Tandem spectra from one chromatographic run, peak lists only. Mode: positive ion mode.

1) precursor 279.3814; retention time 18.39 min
149.0982 46
165.2103 2
167.0550 1
173.1481 6
177.2106 4
201.1257 19
205.1324 26
207.1795 4
219.1107 100
223.2107 3
233.1992 9
261.2148 12
262.7732 3

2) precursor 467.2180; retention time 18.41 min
308.3681 4
322.2075 3
336.1577 50
336.3851 6
337.0679 2
350.1573 100
351.8082 7
363.1481 2
402.2735 2
404.2736 2
420.2473 29
421.2708 17
448.2443 5
449.3131 5

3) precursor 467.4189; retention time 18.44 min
308.2155 4
309.2416 1
322.2021 6
323.1480 2
336.1935 67
337.1565 6
350.1889 100
351.1773 10
351.3727 3
419.1578 2
421.2767 32
422.2734 6
449.3001 9

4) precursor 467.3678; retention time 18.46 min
308.1484 4
309.3045 2
322.1370 3
323.1483 5
336.1794 75
337.2088 10
350.1634 100
351.2708 9
354.0254 3
368.1794 3
404.2106 1
421.2580 36
421.4494 2
449.2542 5

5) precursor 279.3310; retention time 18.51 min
149.0923 40
167.0855 6
173.1483 4
177.1479 4
189.2103 1
191.1169 5
201.1255 16
205.1421 40
215.2105 3
219.1475 100
261.2750 22

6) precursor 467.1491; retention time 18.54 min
308.1997 1
322.1870 11
336.1838 71
350.1720 100
354.1610 3
368.1690 2
378.2420 1
420.2626 41
421.2748 31
448.2553 6
449.2473 12

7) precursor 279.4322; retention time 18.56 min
149.1068 24
167.1794 3
173.1796 2
179.1169 2
201.0756 9
204.1477 1
205.1603 18
215.0854 2
219.1268 100
221.1794 4
233.1794 2
243.2319 3
268.0230 3

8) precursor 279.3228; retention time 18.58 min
149.1239 55
175.1241 2
201.1315 22
205.0343 20
219.1376 100
223.1285 2
233.2119 12
237.1797 4
243.3020 5

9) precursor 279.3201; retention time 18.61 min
149.1278 63
162.1480 4
163.1792 1
171.1753 1
181.0539 1
191.1170 2
195.2109 1
201.1345 22
205.1058 7
219.1192 100
225.2293 2
233.0863 8
243.2106 2
261.2256 11

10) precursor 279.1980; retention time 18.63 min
149.0911 44
159.0855 2
163.1480 3
169.2105 7
201.0883 33
202.9949 4
205.0894 16
219.1306 100
220.1169 11
261.1078 9

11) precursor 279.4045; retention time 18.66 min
128.0853 2
149.1591 40
201.0792 7
205.0714 27
219.1189 100
237.9648 2

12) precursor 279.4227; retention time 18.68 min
135.1480 2
149.1320 47
173.0232 4
187.1795 2
201.0918 20
204.8415 9
205.0520 14
205.2074 2
215.1171 5
219.1466 100
223.2116 1
243.1484 5
250.9609 2

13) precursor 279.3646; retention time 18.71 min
123.1171 3
149.1120 26
151.1171 2
159.0853 2
165.2108 2
167.1482 3
197.1173 3
201.1520 23
204.9679 10
205.2526 3
209.2417 2
219.1071 100
233.1891 2
261.1388 2

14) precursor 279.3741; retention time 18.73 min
149.1246 44
165.1482 2
167.2108 3
172.0231 2
201.1462 26
205.1298 14
219.1231 100
243.1481 2
261.1171 2

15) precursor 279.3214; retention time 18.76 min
133.0231 3
149.1312 63
173.0882 2
191.1244 2
201.1506 30
205.0170 20
215.1646 6
219.1309 100
223.0546 3
233.1710 1
243.1781 5

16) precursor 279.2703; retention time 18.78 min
149.1149 52
165.1481 4
201.0256 9
201.2346 2
205.1129 25
219.1360 100
223.1481 4
243.2732 5
261.2057 10

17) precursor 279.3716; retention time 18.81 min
149.1256 42
165.0855 2
167.1479 3
191.2125 5
201.1084 18
204.8181 11
205.1783 16
219.1277 100
223.2278 6
233.1194 2
261.1853 6

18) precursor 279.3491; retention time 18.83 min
149.1395 36
179.0856 4
191.1811 2
201.1095 29
203.9315 3
204.7701 3
205.1660 17
215.1477 2
219.1414 100
221.1796 5
223.2731 4
242.0854 2
255.9192 6
261.1808 6

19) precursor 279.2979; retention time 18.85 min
139.0856 1
149.1171 69
195.2420 3
201.0976 18
205.1441 29
215.0535 2
219.1695 100
235.1796 3
237.1479 3
238.0228 3
242.9608 2
260.3034 2
261.1795 6

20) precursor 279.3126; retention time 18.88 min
149.1659 44
201.0162 16
201.2269 3
205.1490 11
215.1283 2
219.1177 100

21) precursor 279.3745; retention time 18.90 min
149.1077 32
167.1482 2
185.1479 3
191.1170 3
201.1426 13
204.8026 6
205.0823 17
215.2422 2
219.1040 100
220.1797 2
225.2112 3
243.2840 3
256.0882 5
261.1197 4
273.9296 2

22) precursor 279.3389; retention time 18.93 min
133.0231 5
149.1137 44
167.1518 2
173.2107 3
181.1483 3
194.2105 3
201.1293 11
205.1489 20
215.2026 1
219.1332 100
243.0941 2
261.2882 2
263.1486 2

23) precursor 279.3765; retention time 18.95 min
134.9607 7
145.1172 5
149.1090 37
173.2099 1
201.1022 29
205.1345 13
219.1250 100
233.0991 1
238.2422 4
261.2728 1

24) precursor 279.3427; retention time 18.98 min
149.1345 63
162.1172 5
173.0859 5
191.0857 4
201.1354 22
203.8983 3
205.1750 38
215.1481 3
219.1223 100
220.1483 6
222.0857 2
223.1479 8
261.2417 3

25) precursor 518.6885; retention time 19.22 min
184.1469 100
185.2030 3
500.3669 72
501.4272 12

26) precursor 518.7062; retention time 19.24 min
184.1506 100
185.1739 6
500.3881 83
501.4036 17

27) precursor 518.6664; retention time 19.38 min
184.1407 100
185.1287 19
500.3932 93
501.4174 7

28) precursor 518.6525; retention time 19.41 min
184.1449 100
258.3046 2
500.4133 72
501.4489 16

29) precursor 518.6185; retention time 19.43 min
179.2103 2
184.1565 94
500.4161 100
501.3974 20

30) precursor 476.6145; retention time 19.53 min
198.1797 2
243.2744 5
306.8046 1
335.3547 55
336.3351 1
415.3236 11
416.3901 2
458.3311 100
459.3268 3

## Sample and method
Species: Chlosyne lacinia
Study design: Plant-insect interaction between Tithonia diversifolia and the butterfly Chlosyne lacinia was profiled by untargeted LC-MS/MS. Extracts of plant leaves and of insect feces, larvae, pupae, butterflies and eggs were compared to follow how plant metabolites are processed.
Method: positive mode, ion trap
Material: larvae
Extract: methanol:water 7:3
Project: C.lacinia e T. diversifolia
Tags: LC-MS, Chlosyne lacinia, Tithonia diversifolia
